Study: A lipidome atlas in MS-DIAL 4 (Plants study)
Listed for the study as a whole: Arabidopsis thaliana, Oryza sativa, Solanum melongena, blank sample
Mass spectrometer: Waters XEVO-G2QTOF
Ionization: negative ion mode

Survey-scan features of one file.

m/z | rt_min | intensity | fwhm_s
669.4483 | 3.04 | 6.4e2 | 5
695.4689 | 3.04 | 4.3e2 | 12
259.8168 | 3.04 | 3.0e2 | 6
219.8494 | 3.04 | 5.9e2 | 3
936.5709 | 3.04 | 5.8e2 | 5
757.4772 | 3.04 | 3.6e2 | 2
900.5933 | 3.05 | 2.6e2 | 3
1060.5791 | 3.06 | 3.3e2 | 4
1014.6054 | 3.06 | 2.8e2 | 4
617.4075 | 3.06 | 3.6e2 | 2
219.8449 | 3.06 | 5.8e2 | 3
963.5993 | 3.06 | 3.4e2 | 1
123.0556 | 3.06 | 2.9e2 | 8
931.6087 | 3.06 | 2.9e2 | 2
102.9351 | 3.06 | 2.5e2 | 12
850.4946 | 3.07 | 3.7e2 | 1
124.0523 | 3.07 | 3.1e2 | 4
320.7190 | 3.07 | 3.0e2 | 3
975.5907 | 3.07 | 5.6e2 | 5
948.6103 | 3.07 | 4.9e2 | 5
998.5504 | 3.07 | 3.5e2 | 2
1043.5444 | 3.08 | 5.2e2 | 4
965.5821 | 3.08 | 3.2e2 | 4
871.5505 | 3.08 | 3.2e2 | 4
144.8792 | 3.08 | 5.0e2 | 6
106.0427 | 3.08 | 3.8e2 | 2
993.5730 | 3.08 | 3.6e2 | 3
976.5977 | 3.08 | 3.4e2 | 2
936.5862 | 3.08 | 3.1e2 | 1
805.5316 | 3.09 | 4.1e2 | 3
672.4854 | 3.09 | 4.0e2 | 3
693.4524 | 3.09 | 3.9e2 | 8
122.0369 | 3.09 | 3.8e2 | 1
820.5411 | 3.09 | 7.0e2 | 2
219.8468 | 3.09 | 6.1e2 | 5
671.4656 | 3.09 | 6.0e2 | 10
982.5640 | 3.09 | 5.6e2 | 3
870.5480 | 3.09 | 4.7e2 | 3
399.9261 | 3.09 | 2.8e2 | 3
922.6081 | 3.09 | 2.8e2 | 2
197.8113 | 3.10 | 6.3e2 | 6
1008.5835 | 3.10 | 4.8e2 | 3
916.5175 | 3.10 | 3.2e2 | 2
696.4756 | 3.10 | 2.7e2 | 2
925.4702 | 3.11 | 3.4e2 | 3
981.5572 | 3.12 | 6.4e2 | 4
976.5905 | 3.12 | 4.4e2 | 2
134.0348 | 3.12 | 3.5e2 | 4
1029.5581 | 3.12 | 2.5e2 | 4
823.4684 | 3.12 | 7.1e2 | 4
221.8446 | 3.12 | 5.8e2 | 5
231.9288 | 3.12 | 3.0e2 | 3
958.5016 | 3.14 | 4.3e2 | 1
110.0362 | 3.14 | 3.5e2 | 2
669.4521 | 3.14 | 4.7e2 | 6
952.6101 | 3.14 | 3.5e2 | 3
816.5393 | 3.15 | 3.5e2 | 4
1017.5988 | 3.15 | 2.7e2 | 3
255.8249 | 3.15 | 5.8e2 | 5
219.8442 | 3.15 | 5.0e2 | 4
199.8058 | 3.15 | 3.6e2 | 5
926.5674 | 3.15 | 3.1e2 | 4
871.5251 | 3.15 | 2.5e2 | 5
200.8576 | 3.15 | 3.7e2 | 2
840.5398 | 3.15 | 3.5e2 | 2
967.5092 | 3.16 | 5.3e2 | 3
807.5296 | 3.16 | 6.0e2 | 4
123.0548 | 3.16 | 3.0e2 | 3
811.4651 | 3.16 | 2.6e2 | 3
156.9821 | 3.17 | 3.4e2 | 1
827.4957 | 3.17 | 7.1e2 | 2
870.5315 | 3.17 | 4.2e2 | 4
148.0528 | 3.17 | 4.2e2 | 4
124.0529 | 3.17 | 3.9e2 | 4
770.4993 | 3.18 | 6.3e2 | 3
744.4842 | 3.18 | 5.3e2 | 3
845.5174 | 3.18 | 5.0e2 | 2
671.4735 | 3.18 | 4.4e2 | 2
735.4860 | 3.18 | 4.0e2 | 3
1072.6339 | 3.18 | 2.9e2 | 1
187.9441 | 3.18 | 2.5e2 | 4
1047.6457 | 3.18 | 6.6e2 | 2
949.5003 | 3.18 | 6.1e2 | 4
1035.6391 | 3.18 | 5.9e2 | 2
123.0595 | 3.18 | 3.9e2 | 3
106.0413 | 3.18 | 3.7e2 | 4
221.8429 | 3.18 | 3.2e2 | 2
101.9381 | 3.18 | 2.7e2 | 3
889.4865 | 3.18 | 2.7e2 | 2
907.6157 | 3.18 | 3.5e2 | 4
134.0381 | 3.18 | 2.9e2 | 5
142.8876 | 3.18 | 2.4e2 | 4
789.5317 | 3.18 | 2.4e2 | 4
1071.6281 | 3.19 | 4.1e2 | 2
977.5498 | 3.19 | 3.0e2 | 4
888.5907 | 3.19 | 2.8e2 | 6
974.5749 | 3.20 | 6.0e2 | 3
695.4683 | 3.20 | 5.8e2 | 6
960.6255 | 3.20 | 4.6e2 | 4
939.6044 | 3.20 | 3.8e2 | 3
914.5620 | 3.20 | 2.9e2 | 4
101.9343 | 3.21 | 4.8e2 | 4
454.1581 | 3.23 | 3.9e2 | 5
452.1583 | 3.23 | 3.8e2 | 4
672.4596 | 3.23 | 2.5e2 | 13
195.8118 | 3.24 | 6.1e2 | 6
197.8118 | 3.24 | 5.8e2 | 10
255.8250 | 3.24 | 4.4e2 | 7
922.4483 | 3.24 | 2.7e2 | 3
322.7125 | 3.24 | 2.5e2 | 5
257.8198 | 3.25 | 3.6e2 | 4
136.0523 | 3.28 | 2.8e2 | 7
855.4817 | 3.29 | 3.2e2 | 8
953.5546 | 3.32 | 3.7e2 | 7
746.4965 | 3.34 | 6.6e2 | 4
831.5328 | 3.34 | 2.8e2 | 7
112.9894 | 3.36 | 3.0e2 | 6
819.5542 | 3.36 | 2.7e2 | 4
800.5500 | 3.36 | 2.6e2 | 5
865.3952 | 3.37 | 5.3e2 | 6
855.5471 | 3.37 | 3.2e2 | 4
116.9277 | 3.37 | 2.6e2 | 8
101.9339 | 3.37 | 4.9e2 | 9
834.5586 | 3.37 | 4.1e2 | 3
106.0419 | 3.37 | 3.6e2 | 6
102.9319 | 3.37 | 3.2e2 | 2
431.1890 | 3.37 | 2.5e2 | 3
195.8110 | 3.39 | 5.3e2 | 9
673.4743 | 3.39 | 3.0e2 | 5
199.8025 | 3.39 | 2.9e2 | 4
257.8192 | 3.39 | 6.9e2 | 5
197.8093 | 3.39 | 6.3e2 | 9
443.2436 | 3.39 | 3.1e2 | 2
671.4652 | 3.40 | 6.6e2 | 3
124.0517 | 3.40 | 4.8e2 | 13
771.5162 | 3.40 | 3.7e2 | 6
127.0528 | 3.40 | 2.6e2 | 17
200.8586 | 3.41 | 3.2e2 | 9
187.9411 | 3.41 | 2.5e2 | 21
993.6069 | 3.42 | 5.0e2 | 4
101.9380 | 3.42 | 2.9e2 | 7
635.4505 | 3.44 | 7.1e2 | 4
736.2704 | 3.44 | 4.6e2 | 4
843.5266 | 3.46 | 6.9e2 | 5
134.0373 | 3.46 | 3.3e2 | 11
102.9372 | 3.46 | 2.8e2 | 8
888.5989 | 3.47 | 6.6e2 | 5
144.8828 | 3.47 | 5.6e2 | 10
219.8381 | 3.47 | 4.5e2 | 4
955.5657 | 3.48 | 6.7e2 | 5
805.4685 | 3.48 | 3.4e2 | 5
221.8456 | 3.50 | 4.3e2 | 3
669.4523 | 3.50 | 4.2e2 | 7
904.5792 | 3.50 | 3.2e2 | 6
893.1300 | 3.50 | 2.7e2 | 2
889.6059 | 3.50 | 2.5e2 | 4
1182.8516 | 3.51 | 5.1e2 | 1
123.0577 | 3.51 | 3.4e2 | 11
106.0382 | 3.51 | 2.8e2 | 7
671.4694 | 3.51 | 6.9e2 | 4
898.6453 | 3.51 | 4.3e2 | 2
830.4934 | 3.51 | 4.1e2 | 2
862.5801 | 3.52 | 4.2e2 | 4
693.4462 | 3.52 | 3.0e2 | 19
1053.5085 | 3.53 | 3.3e2 | 4
1023.5956 | 3.53 | 3.3e2 | 4
672.4764 | 3.62 | 2.6e2 | 9
127.0506 | 3.62 | 2.5e2 | 14
142.8823 | 3.65 | 4.5e2 | 37
231.9309 | 3.65 | 4.0e2 | 13
884.4166 | 3.68 | 5.1e2 | 11
846.4179 | 3.68 | 3.2e2 | 9
887.3636 | 3.68 | 3.1e2 | 8
159.9739 | 3.68 | 2.5e2 | 11
998.6194 | 3.74 | 7.1e2 | 14
148.0517 | 3.74 | 3.9e2 | 11
447.3850 | 3.77 | 3.3e2 | 7
812.4697 | 3.83 | 5.7e2 | 11
771.5242 | 3.96 | 4.4e2 | 12
789.5510 | 4.00 | 6.2e2 | 10
759.5129 | 4.03 | 4.8e2 | 9
853.5822 | 4.03 | 2.4e2 | 7
1012.6329 | 4.06 | 5.4e2 | 10
776.5481 | 4.06 | 5.2e2 | 9
136.0502 | 4.06 | 3.5e2 | 16
121.0396 | 4.06 | 2.6e2 | 16
863.5538 | 4.09 | 4.5e2 | 6
148.0482 | 4.11 | 4.5e2 | 7
742.5400 | 4.13 | 3.4e2 | 7
849.5484 | 4.14 | 4.4e2 | 8
811.5612 | 4.19 | 5.8e2 | 7
661.4822 | 4.19 | 5.6e2 | 8
124.0512 | 4.19 | 3.4e2 | 8
485.2859 | 4.21 | 3.6e2 | 8
865.5501 | 4.21 | 3.4e2 | 10
950.5012 | 4.23 | 5.5e2 | 10
1496.0717 | 4.23 | 4.2e2 | 8
159.9795 | 4.23 | 2.5e2 | 6
862.5881 | 4.27 | 6.6e2 | 6
949.5708 | 4.27 | 6.3e2 | 6
875.5248 | 4.27 | 5.5e2 | 8
847.5644 | 4.27 | 4.6e2 | 6
927.5808 | 4.29 | 6.2e2 | 4
786.5275 | 4.29 | 5.2e2 | 7
1013.6449 | 4.29 | 4.0e2 | 7
123.0557 | 4.29 | 3.2e2 | 7
863.5699 | 4.33 | 6.4e2 | 8
855.5980 | 4.33 | 5.2e2 | 5
820.5401 | 4.33 | 3.3e2 | 4
124.0464 | 4.34 | 3.5e2 | 9
134.8956 | 4.34 | 3.0e2 | 11
1032.6258 | 4.35 | 5.2e2 | 4
870.5601 | 4.35 | 4.4e2 | 2
467.4515 | 4.37 | 3.9e2 | 6
849.4642 | 4.37 | 3.4e2 | 3
674.4662 | 4.38 | 5.8e2 | 4
821.5685 | 4.38 | 5.8e2 | 6
926.5351 | 4.38 | 5.2e2 | 4
144.8808 | 4.38 | 4.0e2 | 7
159.9741 | 4.38 | 3.2e2 | 10
842.5940 | 4.40 | 6.4e2 | 10
979.6088 | 4.40 | 3.7e2 | 10
838.5781 | 4.43 | 7.2e2 | 5
900.6064 | 4.43 | 6.9e2 | 6
1300.8026 | 4.43 | 6.1e2 | 4
231.9298 | 4.43 | 3.5e2 | 9
693.4476 | 4.43 | 3.4e2 | 17
1003.6476 | 4.43 | 2.4e2 | 7
983.5097 | 4.48 | 6.2e2 | 8
1064.4958 | 4.50 | 4.2e2 | 7
997.5265 | 4.52 | 5.6e2 | 12
1018.5407 | 4.52 | 4.7e2 | 7
1009.5121 | 4.52 | 4.2e2 | 5
955.6782 | 4.52 | 3.8e2 | 5
985.5090 | 4.52 | 3.6e2 | 10
1070.5121 | 4.54 | 4.6e2 | 7
1039.5367 | 4.57 | 2.9e2 | 10
1012.5423 | 4.60 | 6.3e2 | 9
886.5397 | 4.60 | 5.4e2 | 6
1011.5339 | 4.60 | 4.8e2 | 11
669.4478 | 4.60 | 4.4e2 | 6
940.5481 | 4.60 | 4.4e2 | 11
939.5567 | 4.63 | 7.2e2 | 7
865.5983 | 4.63 | 3.2e2 | 12
854.6069 | 4.63 | 2.9e2 | 8
110.0371 | 4.63 | 2.7e2 | 15
775.5565 | 4.65 | 6.2e2 | 2
134.0349 | 4.65 | 4.3e2 | 5
127.0514 | 4.65 | 3.0e2 | 4
231.9335 | 4.65 | 2.9e2 | 11
715.5363 | 4.66 | 5.4e2 | 2
733.6009 | 4.66 | 5.3e2 | 3
142.8833 | 4.66 | 5.0e2 | 3
898.5904 | 4.66 | 4.4e2 | 8
840.5138 | 4.66 | 3.8e2 | 3
137.0078 | 4.66 | 3.5e2 | 10
812.5435 | 4.66 | 3.2e2 | 2
187.9396 | 4.66 | 3.1e2 | 8
150.0690 | 4.66 | 2.8e2 | 9
803.5567 | 4.66 | 6.3e2 | 4
1012.5598 | 4.66 | 5.4e2 | 11
810.5241 | 4.66 | 3.4e2 | 5
956.6199 | 4.66 | 2.9e2 | 2
669.4578 | 4.66 | 5.0e2 | 3
1015.6674 | 4.66 | 4.6e2 | 6
159.9752 | 4.66 | 4.5e2 | 7
1079.6132 | 4.66 | 4.0e2 | 1
966.6546 | 4.67 | 7.1e2 | 6
693.4473 | 4.67 | 7.1e2 | 5
257.8200 | 4.67 | 2.8e2 | 2
859.6296 | 4.67 | 2.6e2 | 4
839.6082 | 4.67 | 3.6e2 | 4
1014.6733 | 4.67 | 2.5e2 | 1
123.0555 | 4.68 | 4.6e2 | 6
197.8092 | 4.68 | 4.0e2 | 3
976.6793 | 4.68 | 4.0e2 | 2
1016.6594 | 4.68 | 3.2e2 | 3
840.6046 | 4.68 | 5.7e2 | 2
933.5049 | 4.68 | 4.9e2 | 1
245.9497 | 4.68 | 3.6e2 | 3
842.5716 | 4.68 | 3.5e2 | 3
817.6252 | 4.69 | 6.2e2 | 2
101.9339 | 4.69 | 5.6e2 | 4
1004.6603 | 4.69 | 4.0e2 | 3
798.6010 | 4.69 | 5.6e2 | 4
771.5749 | 4.69 | 3.8e2 | 4
1003.6724 | 4.69 | 3.3e2 | 3
935.5037 | 4.69 | 3.0e2 | 3
581.5249 | 4.69 | 6.5e2 | 1
934.5122 | 4.69 | 6.1e2 | 1
930.5948 | 4.69 | 5.3e2 | 4
691.4461 | 4.69 | 3.9e2 | 2
821.5732 | 4.69 | 2.8e2 | 8
918.5706 | 4.69 | 2.5e2 | 4
808.5793 | 4.70 | 3.8e2 | 4
797.5817 | 4.70 | 3.8e2 | 2
137.0309 | 4.70 | 2.7e2 | 4
869.5609 | 4.70 | 6.2e2 | 2
159.9794 | 4.70 | 6.1e2 | 2
933.5170 | 4.70 | 5.8e2 | 2
854.5256 | 4.70 | 4.2e2 | 4
221.8439 | 4.70 | 2.6e2 | 6
967.5166 | 4.70 | 2.5e2 | 5
693.4528 | 4.71 | 7.3e2 | 5
833.6065 | 4.71 | 6.8e2 | 5
106.0405 | 4.71 | 4.0e2 | 12
716.5446 | 4.71 | 3.4e2 | 2
847.6251 | 4.71 | 2.7e2 | 3
200.8555 | 4.71 | 2.4e2 | 6
847.5846 | 4.72 | 2.9e2 | 5
767.9507 | 4.72 | 2.8e2 | 4
598.5220 | 4.72 | 2.6e2 | 4
582.5268 | 4.73 | 4.9e2 | 3
788.5831 | 4.73 | 3.0e2 | 3
857.6112 | 4.73 | 4.3e2 | 12
1490.8871 | 4.73 | 4.3e2 | 3
800.5500 | 4.73 | 3.2e2 | 4
160.9725 | 4.73 | 3.2e2 | 5
142.8815 | 4.73 | 2.6e2 | 5
815.5685 | 4.74 | 6.3e2 | 3
124.0500 | 4.74 | 4.2e2 | 4
156.9804 | 4.74 | 3.1e2 | 13
1273.8778 | 4.74 | 2.8e2 | 2
697.4831 | 4.74 | 5.5e2 | 7
1105.6162 | 4.74 | 3.3e2 | 4
245.9514 | 4.74 | 2.4e2 | 3
942.4892 | 4.75 | 5.6e2 | 4
116.9274 | 4.75 | 2.6e2 | 3
983.6346 | 4.75 | 2.5e2 | 3
1009.5285 | 4.75 | 2.5e2 | 9
943.4980 | 4.76 | 6.7e2 | 5
971.5232 | 4.76 | 5.6e2 | 5
989.5274 | 4.76 | 4.5e2 | 3
144.9240 | 4.76 | 4.3e2 | 3
1106.6439 | 4.76 | 3.4e2 | 4
993.5126 | 4.76 | 2.9e2 | 3
1019.5132 | 4.76 | 2.8e2 | 4
966.5230 | 4.76 | 2.6e2 | 4
687.5634 | 4.77 | 6.9e2 | 3
990.5322 | 4.77 | 6.5e2 | 3
696.4756 | 4.77 | 6.3e2 | 2
1005.4935 | 4.77 | 3.8e2 | 4
868.5950 | 4.77 | 2.9e2 | 6
662.5411 | 4.77 | 2.8e2 | 4
692.4403 | 4.77 | 2.6e2 | 4
670.5657 | 4.78 | 5.5e2 | 4
660.5428 | 4.78 | 4.7e2 | 4
825.5531 | 4.78 | 3.6e2 | 4
972.5104 | 4.78 | 3.2e2 | 5
834.6156 | 4.78 | 3.0e2 | 4
880.5805 | 4.79 | 5.8e2 | 4
960.6904 | 4.79 | 4.2e2 | 4
997.5338 | 4.79 | 2.9e2 | 5
124.0540 | 4.80 | 4.6e2 | 7
848.6390 | 4.80 | 3.2e2 | 2
896.6222 | 4.80 | 3.1e2 | 3
182.8374 | 4.80 | 3.0e2 | 3
900.5796 | 4.80 | 2.8e2 | 3
671.5747 | 4.80 | 5.5e2 | 3
136.0523 | 4.80 | 4.8e2 | 2
821.5778 | 4.80 | 4.3e2 | 5
814.5680 | 4.81 | 7.1e2 | 5
693.4444 | 4.81 | 5.4e2 | 5
826.5611 | 4.81 | 4.4e2 | 4
673.4788 | 4.81 | 4.2e2 | 2
756.5615 | 4.81 | 3.3e2 | 5
741.5523 | 4.81 | 2.9e2 | 5
944.5884 | 4.81 | 5.5e2 | 9
439.4120 | 4.81 | 4.0e2 | 6
501.3974 | 4.81 | 3.4e2 | 3
961.6860 | 4.81 | 3.0e2 | 3
941.5678 | 4.82 | 3.8e2 | 6
148.0522 | 4.82 | 3.1e2 | 4
817.6098 | 4.82 | 2.7e2 | 9
226.9024 | 4.82 | 2.7e2 | 8
1012.5845 | 4.82 | 2.6e2 | 6
159.9759 | 4.83 | 5.5e2 | 22
932.5841 | 4.83 | 5.3e2 | 6
916.5538 | 4.83 | 4.3e2 | 7
485.2841 | 4.83 | 2.9e2 | 5
919.6324 | 4.86 | 4.2e2 | 6
960.5778 | 4.86 | 4.1e2 | 6
110.0415 | 4.86 | 2.9e2 | 9
144.9226 | 4.88 | 3.7e2 | 12
999.5344 | 4.90 | 6.2e2 | 12
136.0502 | 4.90 | 5.4e2 | 7
876.6447 | 4.90 | 4.6e2 | 6
802.5616 | 4.90 | 3.0e2 | 10
744.5587 | 4.92 | 6.9e2 | 5
1012.5463 | 4.92 | 3.7e2 | 4
1111.5062 | 4.92 | 3.1e2 | 7
200.8591 | 4.92 | 2.7e2 | 6
123.0520 | 4.92 | 2.4e2 | 12
144.8804 | 4.94 | 4.6e2 | 9
672.5873 | 4.94 | 4.1e2 | 5
787.5601 | 4.94 | 3.9e2 | 2
876.5393 | 4.94 | 5.6e2 | 3
1167.7790 | 4.94 | 4.4e2 | 4
689.5715 | 4.94 | 3.7e2 | 3
694.4614 | 4.94 | 3.0e2 | 5
